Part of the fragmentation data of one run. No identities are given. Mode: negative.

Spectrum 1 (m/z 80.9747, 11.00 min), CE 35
51.995:94 56.496:89 64.788:100

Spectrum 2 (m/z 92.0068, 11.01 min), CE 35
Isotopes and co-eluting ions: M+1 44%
64.717:93 67.091:95 69.671:100 74.388:89

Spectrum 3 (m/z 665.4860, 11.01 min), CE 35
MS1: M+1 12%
78.959:5 227.201:84 228.205:100 229.208:46 230.210:11 255.233:21 256.236:28 257.240:21 258.242:5 665.486:44

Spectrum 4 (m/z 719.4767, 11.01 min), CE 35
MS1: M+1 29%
152.996:12 227.201:8 253.217:100 254.220:61 255.223:14 255.234:14 256.236:9 281.248:15 282.252:21 719.478:64

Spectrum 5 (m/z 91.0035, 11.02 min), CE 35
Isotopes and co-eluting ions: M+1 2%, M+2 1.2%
51.028:89 53.583:98 53.587:90 55.859:100 59.845:91 60.593:76 61.184:84 63.711:89

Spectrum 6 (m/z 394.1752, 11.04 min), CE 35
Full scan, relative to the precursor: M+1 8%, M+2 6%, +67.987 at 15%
183.012:14 184.015:5 325.184:26 326.187:100 327.181:6

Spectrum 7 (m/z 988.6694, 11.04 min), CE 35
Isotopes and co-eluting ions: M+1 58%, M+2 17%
183.012:5 325.184:100

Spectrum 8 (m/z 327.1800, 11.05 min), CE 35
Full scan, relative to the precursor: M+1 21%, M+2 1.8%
172.000:2 183.012:13 184.015:16 185.008:52 185.017:9 186.015:2 327.181:100

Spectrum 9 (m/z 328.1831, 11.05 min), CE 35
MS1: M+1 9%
183.012:3 184.016:4 185.008:35 185.017:6 186.011:21 328.182:100

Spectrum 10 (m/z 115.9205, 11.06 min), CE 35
51.402:5 55.756:6 58.515:5 59.892:6 62.171:5 80.184:5 99.926:100 106.538:6 110.674:5 115.920:65

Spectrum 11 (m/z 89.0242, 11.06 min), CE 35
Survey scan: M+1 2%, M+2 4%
60.793:12 67.273:14 70.602:12 79.681:13 89.024:100

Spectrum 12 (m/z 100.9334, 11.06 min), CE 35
50.292:86 56.605:94 58.906:97 63.211:86 79.001:89 90.990:100 94.224:92

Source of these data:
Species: Vibrio cholerae
MS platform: Thermo Fusion Orbitrap
Study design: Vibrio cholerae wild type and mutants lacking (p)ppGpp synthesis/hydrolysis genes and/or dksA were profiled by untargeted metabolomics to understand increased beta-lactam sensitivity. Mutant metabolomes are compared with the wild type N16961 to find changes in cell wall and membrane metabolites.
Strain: N16961 background
Material: bacterial cells
Genotype: wild type
Method: rp neg
Sample: sample source: Bacterial origin
Project: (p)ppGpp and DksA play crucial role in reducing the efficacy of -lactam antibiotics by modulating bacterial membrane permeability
